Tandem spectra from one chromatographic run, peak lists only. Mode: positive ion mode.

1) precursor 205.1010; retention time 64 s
103.0542:5 115.0531:11 116.0604:13 117.0556:18 118.0633:21 130.0648:7 131.0685:7 143.0748:7 144.0821:20 146.0599:38 147.0671:7 181.9488:9 188.0706:100 189.0751:10

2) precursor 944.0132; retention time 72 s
199.0677:70 211.2082:97 369.9829:67 414.9395:63 545.8763:73 585.1689:63 594.0370:70 634.9016:67 644.9855:100 713.0684:50 829.9131:47 863.6805:77 897.1508:67

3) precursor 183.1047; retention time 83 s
95.9729:28 97.9678:100 98.9720:30 113.9651:28 123.0819:41 125.0613:30 125.1106:33 139.0762:28 141.9582:57 143.9552:28 159.9672:58 165.0881:72 166.0499:29 167.0679:34

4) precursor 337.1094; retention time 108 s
109.1002:10 160.0940:7 177.0795:7 184.1355:8 185.0782:8 195.1794:8 231.9300:9 264.1160:7 311.1786:7 311.2032:7 321.1402:9 329.2029:7 335.2181:10 337.1053:100

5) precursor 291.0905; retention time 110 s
123.0435:54 139.0393:100 147.0439:27 161.0549:8 165.0583:11 179.0686:9 188.0690:11 189.0596:8 195.9829:7 203.0737:7 207.0665:18 249.0839:8 289.2155:9 291.0902:9

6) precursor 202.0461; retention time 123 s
99.0442:5 104.0502:3 131.0603:13 132.9760:3 151.0684:3 158.9641:3 159.0569:4 165.0913:4 166.0654:3 167.0754:4 173.9715:3 175.0318:8 176.0353:5 202.0435:100

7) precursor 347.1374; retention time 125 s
95.0132:11 110.0380:10 111.0443:15 123.0445:7 125.0571:9 139.0400:14 153.0549:19 154.0586:9 155.0530:8 170.0585:9 181.0756:7 185.0804:100 186.0887:12 347.1404:8

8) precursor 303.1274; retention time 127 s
94.0415:10 101.0577:9 107.0499:17 122.0348:27 130.0644:11 137.0598:100 138.0627:22 152.0400:10 152.0648:18 165.0906:10 202.0889:10 273.1118:19 284.1763:14 301.0049:10

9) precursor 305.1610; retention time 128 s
94.0452:8 97.0295:10 103.0541:10 122.0373:17 137.0602:100 138.0657:16 146.0404:8 157.1045:8 165.0598:10 248.0340:13 249.0447:8 254.0932:8 267.0416:8 273.1121:11

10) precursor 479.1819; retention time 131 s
107.0479:15 182.0580:33 184.0721:24 185.0812:46 186.0815:16 194.0599:29 197.0811:22 209.0793:100 227.0910:47 251.0917:21 281.1016:56 293.1060:21 299.1144:25 317.1214:23

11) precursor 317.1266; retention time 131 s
141.0574:11 149.0604:12 151.0383:11 167.0326:12 167.0691:17 171.0997:100 194.0558:18 195.0594:13 197.0789:22 209.0825:30 227.0936:18 251.0929:14 263.0927:20 281.1005:10

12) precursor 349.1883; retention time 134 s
94.0467:10 110.0409:14 112.0476:8 125.0582:13 126.0642:9 132.1130:8 139.0385:16 153.0555:14 154.0297:9 154.0638:18 155.0653:8 185.0812:100 211.0737:15 349.1838:49

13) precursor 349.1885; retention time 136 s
116.0329:7 153.0566:11 179.0400:8 179.1438:8 181.0862:7 185.0810:34 188.1118:7 211.0775:28 280.0889:8 280.1421:8 293.1132:12 301.1118:11 311.1220:7 349.1843:100

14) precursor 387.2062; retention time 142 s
95.0863:43 107.0849:9 149.0973:13 161.1356:17 163.1128:13 177.1110:10 179.1454:9 187.0961:9 189.1287:13 207.1374:100 208.1393:16 283.1717:9 354.1032:9 371.2281:12

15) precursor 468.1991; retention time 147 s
154.0766:12 170.9661:15 189.0372:14 197.0586:13 213.1194:14 235.0865:16 241.1331:13 268.1441:14 291.0171:12 367.7948:12 370.2199:18 385.0941:14 468.1926:100

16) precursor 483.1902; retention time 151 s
107.0457:6 137.0602:11 147.0415:5 149.0614:5 250.0779:4 279.0980:5 281.1418:8 282.0986:5 295.1421:4 297.1169:8 315.1220:8 324.1182:5 339.1388:4 483.1838:100

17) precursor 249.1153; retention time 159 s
115.0549:11 116.0591:8 125.0996:5 141.0702:5 144.0566:8 159.0806:7 175.0745:5 187.0757:13 189.0890:5 198.0676:4 204.0786:10 219.1045:6 221.1178:5 249.1121:100

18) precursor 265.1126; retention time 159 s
115.0537:16 116.0621:11 127.0535:6 128.0604:13 129.0704:9 141.0680:9 144.0589:7 204.0813:7 205.0883:10 207.0990:10 221.1168:8 231.1053:8 249.1124:100 250.1140:10

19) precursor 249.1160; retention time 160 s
115.0537:49 116.0620:39 128.0631:39 129.0686:66 131.0857:44 141.0701:63 144.0572:53 145.0662:44 159.0812:47 187.0757:100 189.0914:38 216.0777:41 221.1205:57 231.0999:38

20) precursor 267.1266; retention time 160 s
115.0542:5 116.0610:7 128.0618:8 129.0676:6 141.0710:7 145.0657:7 187.0770:10 189.0926:8 219.1009:7 221.1154:5 231.1050:5 249.1123:100 250.1147:23 251.1194:5

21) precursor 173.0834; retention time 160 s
101.0576:6 107.0869:6 111.0449:43 112.0079:6 127.0371:7 127.0707:6 129.0576:5 144.0292:6 155.0699:34 156.0696:6 173.0815:100

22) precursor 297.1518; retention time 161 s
103.0763:8 111.0442:8 116.0650:7 133.0677:7 205.1870:7 221.1521:12 238.9462:7 239.0891:100 240.0967:9 257.2474:29 267.0839:8 275.2599:15 281.0613:8 295.1570:12

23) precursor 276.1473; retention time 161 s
99.0433:7 111.0424:12 111.0819:7 123.0753:6 129.0510:7 155.0705:6 173.0818:51 199.0973:23 203.1473:6 217.1067:100 218.1100:21 223.1316:6 229.1348:7 233.0729:7

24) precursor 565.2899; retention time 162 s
140.0533:9 147.0464:8 181.0522:13 236.0813:7 237.1211:7 239.0919:7 251.1451:7 255.0830:7 449.1244:8 482.9393:7 509.2674:8 563.1215:7 563.1639:19 565.2817:100

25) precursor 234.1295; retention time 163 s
107.0717:4 111.0428:13 146.0356:4 155.0691:22 155.1124:4 159.0744:4 173.0792:39 174.0818:4 194.0672:4 199.0950:13 205.0732:6 214.0891:4 217.1067:100 218.1097:11

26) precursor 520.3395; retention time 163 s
95.0520:9 130.0690:8 219.1012:12 229.1017:9 239.0872:12 281.1313:11 305.1584:8 307.1543:13 337.0992:13 362.0072:9 503.3104:24 507.5013:22 514.0524:12 520.3360:100

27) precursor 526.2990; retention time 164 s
120.0853:46 129.0665:49 205.0874:47 259.1285:37 269.1643:37 274.1318:39 283.1451:100 295.1512:39 309.1445:42 325.0878:40 349.1265:39 455.4839:40 461.1233:47 471.2884:39

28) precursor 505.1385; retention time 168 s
98.9879:4 181.0474:7 190.0939:5 195.0738:5 261.0554:4 276.9071:4 291.0384:5 311.1296:4 388.0612:4 421.0692:4 502.1225:5 503.1303:5 503.2752:5 505.1326:100

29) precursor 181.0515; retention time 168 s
97.9679:5 108.0210:14 110.0367:11 111.0736:5 123.0132:6 124.0057:5 135.9777:5 151.0513:6 153.0533:10 153.0935:5 162.0596:6 171.0677:11 179.0666:5 181.0500:100

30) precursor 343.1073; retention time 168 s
108.0212:6 110.0351:6 127.0400:8 140.0446:9 155.0709:6 163.0749:7 181.0501:100 182.0525:19 183.0541:6 199.0583:18 213.1582:5 325.0911:21 341.1897:6 343.1025:11

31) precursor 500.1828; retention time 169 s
110.0367:11 110.0701:8 138.0285:9 140.0469:10 153.0572:19 167.0720:9 181.0491:100 182.0529:12 183.0545:8 199.0605:22 283.1555:11 325.0922:18 327.0925:9 343.1013:28

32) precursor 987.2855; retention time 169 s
169.0557:8 182.0603:11 220.0301:8 228.1067:8 291.0070:8 316.0338:8 395.0678:8 450.5455:8 489.1361:8 490.1470:13 505.1293:100 506.0780:8 506.1367:43 507.1424:24

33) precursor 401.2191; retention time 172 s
137.0648:9 163.1294:9 165.0599:11 185.1155:66 219.1374:9 222.1200:9 239.0881:100 241.0899:20 315.1154:9 353.1348:9 354.1256:9 381.6608:10 399.1603:9 399.3092:10

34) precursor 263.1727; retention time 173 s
145.0189:5 154.0749:5 157.0520:5 163.0251:5 175.0654:6 182.1063:100 183.1089:12 184.1021:4 193.0768:4 201.0833:7 219.0902:10 227.1643:26 232.0368:5 235.0613:4

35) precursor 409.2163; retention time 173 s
111.0122:11 129.0223:15 131.0387:14 147.0322:10 149.0484:9 185.1152:12 201.0806:15 247.0853:100 248.0873:25 249.0813:15 265.0959:30 273.1056:8 359.1642:8 363.2083:22

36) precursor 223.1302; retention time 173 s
101.0957:6 105.0702:6 107.0704:22 143.0882:6 145.1264:6 159.0818:6 161.0589:5 163.1324:100 165.1398:9 207.1018:6 214.1132:6 215.1239:6 221.1089:7 223.1279:17

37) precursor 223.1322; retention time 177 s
99.0452:9 99.0789:8 99.9694:8 101.0951:9 107.0725:8 111.0128:8 145.1001:8 151.0737:9 152.0719:10 156.9749:8 163.1329:23 214.1203:9 219.0987:8 223.1316:100

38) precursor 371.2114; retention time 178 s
107.0855:13 121.1030:8 133.1014:100 134.1046:10 137.0964:48 149.0664:7 163.1490:8 173.1330:7 185.1158:7 191.1434:84 192.1469:11 209.1546:42 237.1386:8 369.2254:20

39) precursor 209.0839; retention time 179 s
118.0424:8 131.0476:12 133.0296:8 145.0294:23 149.0608:29 153.0542:12 173.0621:9 176.0464:8 177.0551:99 178.0606:10 181.0884:10 191.0705:44 194.0568:8 209.0802:100

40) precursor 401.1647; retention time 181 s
156.0547:13 167.0675:7 185.1143:30 211.0941:100 212.1002:11 217.0864:10 219.1001:8 239.0882:19 247.0721:10 330.1127:10 351.1259:9 383.1476:14 399.1877:12 401.1631:8

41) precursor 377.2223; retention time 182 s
97.1021:5 107.0832:5 125.0971:13 139.0739:3 153.0911:4 154.0964:3 171.1021:91 172.1031:10 179.0690:4 189.1126:100 190.1164:12 207.0681:3 211.0985:3 375.1936:3

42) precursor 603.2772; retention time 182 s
153.0231:4 181.0478:5 189.0382:4 209.0479:21 227.0600:29 245.0704:34 246.0738:4 247.0748:6 249.0600:4 263.0812:29 415.1641:100 416.1657:21 417.1703:8 433.1777:7

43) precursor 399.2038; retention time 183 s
141.0533:4 142.0959:4 184.0708:3 185.1157:13 205.0134:3 211.0951:100 212.0972:7 212.1628:4 213.0743:6 221.1345:4 229.0884:4 239.0882:6 383.1640:8 396.1960:6

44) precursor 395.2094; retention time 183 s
109.1015:43 121.0393:29 130.0441:38 137.0603:31 167.0710:85 183.0688:31 191.1123:32 253.1436:31 270.1110:34 345.2036:35 349.1793:34 376.6709:34 379.2412:32 393.1918:100

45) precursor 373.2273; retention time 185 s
107.0833:8 109.1013:24 119.0857:8 135.1161:39 149.1343:6 175.1460:27 176.1535:6 193.1589:41 194.1603:8 209.1487:11 211.1692:100 212.1077:5 212.1725:26 287.1534:7

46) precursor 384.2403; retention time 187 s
99.0452:6 129.0664:7 131.0867:7 135.0427:6 144.0793:6 185.1125:6 217.1055:7 266.0840:8 347.1787:6 359.2396:7 369.1190:7 381.2316:9 382.2220:17 384.2346:100

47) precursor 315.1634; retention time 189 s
105.0320:4 105.0696:10 107.0498:78 108.0524:18 132.0513:3 133.0647:100 134.0691:8 147.0830:3 149.0615:16 177.0902:9 181.0755:3 191.1053:10 192.1120:4 297.1532:7

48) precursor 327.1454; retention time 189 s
123.1172:6 139.1114:7 140.0439:7 163.1573:6 197.0391:7 227.0389:11 247.0002:9 271.1313:6 281.1912:7 285.2810:40 287.2781:7 303.2934:11 325.2002:19 327.1415:100

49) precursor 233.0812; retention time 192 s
111.0442:8 127.0393:9 129.0347:7 137.0951:9 155.0009:8 155.0667:8 173.0810:16 214.1132:7 217.1071:41 218.1054:6 231.1283:10 233.0786:100

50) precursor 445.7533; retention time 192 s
211.0741:4 233.0785:100 234.0811:22 239.0878:6 265.1489:5 332.2544:5 403.1382:5 409.2227:6 426.2456:7 434.7627:8 437.2403:17 439.6901:5 443.7557:5 445.7508:5

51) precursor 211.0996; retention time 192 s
105.0337:30 106.0372:3 149.0602:100 150.0622:11

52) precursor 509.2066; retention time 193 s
118.0438:4 138.0325:5 181.0494:100 182.0545:15 199.0599:11 225.1466:4 233.0792:10 234.0806:5 269.0499:5 325.0931:11 343.1013:24 396.1630:4 411.0929:4 507.2271:5

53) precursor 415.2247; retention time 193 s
122.0628:9 124.0809:8 167.0728:26 181.0521:12 207.0950:9 233.0784:100 234.0817:13 243.1471:9 258.0605:9 346.0461:9 372.1768:11 385.1254:9 387.1432:22 388.1159:14

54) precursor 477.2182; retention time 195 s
99.0789:9 195.0815:13 202.0819:7 223.0718:10 233.0829:9 237.0889:19 249.0950:8 265.0991:7 279.1387:81 280.1413:18 297.1482:100 298.1510:26 299.1589:8 475.2196:8

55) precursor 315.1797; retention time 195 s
103.0420:7 109.1044:10 128.0430:7 149.0612:14 151.0410:11 160.9861:6 205.0645:8 207.1758:10 223.0751:8 225.0929:7 237.0918:9 243.1780:7 282.2040:11 315.1768:100

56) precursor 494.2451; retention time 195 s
123.0422:9 129.0686:9 151.0388:100 153.0552:13 169.0490:14 185.0833:26 219.0785:10 223.0765:9 237.0863:9 239.0942:9 279.1343:14 295.0816:32 297.1492:14 313.0928:23

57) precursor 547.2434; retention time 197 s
111.0798:5 199.1377:5 201.0783:5 223.9906:5 245.9483:8 269.0858:6 319.1231:6 337.1149:7 412.0891:5 453.2755:6 488.3412:5 526.9977:8 545.2120:5 547.2378:100

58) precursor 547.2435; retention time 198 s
111.0442:4 121.0982:4 187.0796:4 201.1572:4 227.1347:7 245.1507:4 337.1033:8 339.2341:4 387.2194:5 411.9478:4 509.2491:6 525.6791:4 527.5086:6 547.2363:100

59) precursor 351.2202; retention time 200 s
143.0954:33 149.0930:29 161.0034:29 182.0908:37 195.0960:31 209.1186:28 232.0602:28 235.0960:42 237.1118:29 247.1439:35 328.0244:32 333.1985:46 349.1621:56 349.2017:100

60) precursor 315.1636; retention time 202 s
105.0341:34 107.0500:15 137.0601:11 149.0598:22 163.1167:10 199.0760:14 211.0738:44 225.0906:28 241.0834:14 250.1014:15 250.1566:15 279.1375:100 280.1393:32 291.1638:15

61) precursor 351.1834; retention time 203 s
127.0751:23 129.0898:35 181.0192:22 235.0969:70 273.0726:25 284.0689:24 293.1373:48 295.1490:23 307.1455:33 317.1550:22 329.1451:23 349.1717:22 349.2030:25 351.1788:100

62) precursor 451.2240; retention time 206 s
111.0409:15 137.0229:11 155.0681:17 173.0789:31 174.0802:14 181.0486:11 217.1068:100 218.1084:10 249.1459:11 261.1319:22 345.1555:20 433.2044:78 434.2101:23 449.2602:14

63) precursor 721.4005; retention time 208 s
177.1085:10 232.1206:12 351.2020:15 423.1561:10 481.2661:17 525.2853:10 541.3008:16 629.0735:10 704.1992:11 710.9075:14 717.4186:12 718.9122:52 719.4158:67 721.3916:100

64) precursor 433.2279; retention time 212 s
107.0491:44 108.0531:16 117.0673:11 121.0657:12 131.0497:25 133.0626:11 187.1121:16 213.1263:17 214.0943:11 307.1679:100 308.1743:24 349.1799:30 361.1795:34 379.1953:11

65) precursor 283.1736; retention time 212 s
105.0679:15 107.0490:100 108.0521:13 133.0629:14 147.0807:22 155.0231:8 175.1121:10 179.1409:8 189.1267:38 190.1275:10 223.1045:10 226.0960:11 267.2363:9 281.1516:9

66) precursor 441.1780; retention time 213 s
129.0903:9 147.0991:12 173.1164:9 174.1216:6 191.1305:10 317.1194:8 332.1454:6 344.0810:6 350.1706:6 369.1837:6 375.1516:6 375.2093:6 439.2142:8 441.1736:100

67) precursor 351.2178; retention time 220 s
91.0573:5 166.0761:5 166.0986:5 173.1306:7 186.1183:6 206.0822:5 209.0841:5 210.0886:6 217.0821:5 238.1969:5 241.1146:5 349.2007:24 349.2675:5 351.2132:100

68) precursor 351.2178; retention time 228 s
156.0722:3 162.0724:4 199.1099:4 208.1395:4 223.0872:3 249.1799:3 293.1784:5 299.1591:4 309.0468:3 309.2110:3 312.2003:6 324.1259:3 349.2013:11 351.2149:100

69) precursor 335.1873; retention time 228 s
105.0325:5 149.0641:5 152.0794:6 170.0421:5 170.0732:5 183.0984:6 206.0709:6 223.1377:5 250.0878:5 252.2019:5 293.1989:6 310.1662:6 333.2023:11 335.1833:100

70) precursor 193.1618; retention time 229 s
91.0535:3 105.0343:100 105.0721:3 106.0364:8 111.0798:3 123.0443:24 124.0451:3 135.1167:5 153.0665:3 162.8579:3 167.1148:3 167.9723:3 175.1482:3 177.0916:13

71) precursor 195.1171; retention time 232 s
100.0370:6 105.0337:100 106.0321:8 107.0860:6 123.0438:14 135.1171:7 136.1191:9 161.0639:7 175.0639:8 175.1438:12 177.0979:22 183.0821:8 193.1349:7 195.1147:91

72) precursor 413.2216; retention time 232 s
109.0670:9 121.0654:11 123.0841:10 151.1490:11 191.0315:10 191.1122:9 209.1128:10 251.1734:11 256.1287:9 263.1701:10 349.1336:9 411.1933:9 411.2412:10 413.2183:100

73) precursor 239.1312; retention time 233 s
95.0887:2 105.0338:36 111.0798:2 127.0080:2 137.1300:4 151.1099:2 163.0760:100 164.0778:13 165.0820:4 179.0985:3 183.0983:3 195.1182:2 219.9003:2 230.0867:2

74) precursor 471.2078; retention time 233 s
138.0652:11 162.0701:18 186.0939:10 224.0799:9 233.0833:13 235.0733:10 236.0446:9 252.0785:12 261.1115:28 309.1497:100 310.1506:18 313.0824:12 345.1627:11 469.2436:12

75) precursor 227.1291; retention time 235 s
109.0996:100 123.0837:49 136.0926:60 139.1104:51 141.0927:51 143.9980:49 145.9322:56 151.1136:53 155.1172:51 184.9780:51 185.0051:60 196.0968:56 205.0928:56 217.1024:56

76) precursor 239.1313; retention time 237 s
105.0339:52 106.0370:10 109.1037:3 124.0455:3 161.1346:4 163.0754:100 164.0790:14 219.1509:2

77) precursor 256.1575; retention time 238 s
105.0335:12 106.0401:2 149.1295:2 163.0753:100 164.0789:15 219.2092:3

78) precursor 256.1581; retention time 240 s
97.0549:7 105.0330:40 125.1306:8 139.1113:6 163.0756:100 164.0785:12 180.0629:6 187.1694:6 201.1685:6 229.1076:7 231.0889:10 237.0361:6 237.2231:9 239.1301:11

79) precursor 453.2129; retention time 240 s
111.0442:18 155.0697:15 217.1095:17 218.1084:14 261.1097:17 262.1389:12 345.1515:13 390.1702:11 433.2070:100 434.2107:53 435.2121:32 451.2677:35 451.3347:11 453.2103:41

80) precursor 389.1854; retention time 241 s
99.0439:5 111.0442:7 149.0227:5 155.0706:18 173.0783:9 181.1237:4 185.1134:6 217.1101:8 227.1095:5 261.1370:8 287.1568:4 345.1524:14 387.1431:5 389.1798:100

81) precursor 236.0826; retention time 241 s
105.0342:7 111.0489:3 141.0231:4 145.0182:3 155.0687:10 159.0369:3 163.0275:5 163.0760:18 195.0794:2 203.0586:3 214.0842:7 218.1144:2 219.1441:3 236.0811:100

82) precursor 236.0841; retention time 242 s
105.0343:6 111.0458:2 117.0909:2 127.0755:2 141.0219:4 145.0169:2 155.0694:4 156.0717:2 163.0289:2 163.0749:17 181.0655:3 214.0877:2 217.1061:2 236.0807:100

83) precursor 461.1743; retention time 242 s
116.9598:6 142.0177:6 184.0450:6 243.0681:7 244.0683:100 245.0671:13 246.0680:16 248.0687:11 261.1090:7 290.0479:7 357.0648:6 433.2002:7 458.1988:41 459.2005:10

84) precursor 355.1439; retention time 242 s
155.0719:12 156.0721:10 157.0696:7 163.0259:7 180.0389:7 203.0255:7 214.0720:8 232.0602:7 234.1242:8 236.0817:100 248.0606:8 273.0660:31 291.0742:8 355.1399:15

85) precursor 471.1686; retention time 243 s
151.0048:82 160.9933:82 172.1119:70 239.1281:78 244.0749:93 252.1259:78 291.2376:74 319.0629:74 326.0901:96 376.0883:85 419.2801:78 426.0077:89 437.2797:100 469.1325:74

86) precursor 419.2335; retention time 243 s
91.0592:9 107.0835:9 135.0820:9 213.1123:62 227.1272:45 228.1346:13 231.1225:30 236.0874:9 245.1389:20 246.1433:14 261.0779:9 383.2049:24 401.2165:100 402.2194:15

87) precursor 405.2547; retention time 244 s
125.0951:10 171.1009:22 217.1437:49 227.1270:29 228.1295:9 245.1387:100 246.1443:12 369.2286:20 369.2758:6 371.2460:9 387.2375:79 388.2418:11 389.1820:10 403.2183:7

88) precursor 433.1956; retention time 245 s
99.0453:55 107.0376:30 111.0460:74 127.0746:54 147.0850:30 155.0693:100 167.0763:31 197.0166:31 261.1084:34 285.1693:31 341.1510:30 389.1927:53 401.2124:38 419.1988:34

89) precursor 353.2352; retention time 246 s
122.1046:3 147.0440:3 163.0291:3 173.0764:4 181.0675:3 289.1089:11 300.1019:5 302.1581:3 322.1125:4 335.2219:5 337.2780:3 345.6690:3 351.2108:10 353.2310:100

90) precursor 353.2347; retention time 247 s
119.0830:17 146.9765:8 155.1049:7 185.1188:8 205.1300:7 273.0695:7 279.1699:7 283.2152:7 290.1176:10 292.1986:7 293.1804:9 351.1820:13 351.2133:25 353.2295:100

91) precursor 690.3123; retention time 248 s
143.0883:63 147.1236:56 183.1145:59 227.1446:63 279.1547:59 313.1739:59 316.1964:56 328.2045:61 349.2070:100 368.2487:59 585.7750:66 609.5167:83 635.7034:61 687.3295:63

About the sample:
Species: Homo sapiens
Acquired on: maXis
Preparation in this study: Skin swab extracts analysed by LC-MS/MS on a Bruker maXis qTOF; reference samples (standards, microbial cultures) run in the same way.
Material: skin swab
Title: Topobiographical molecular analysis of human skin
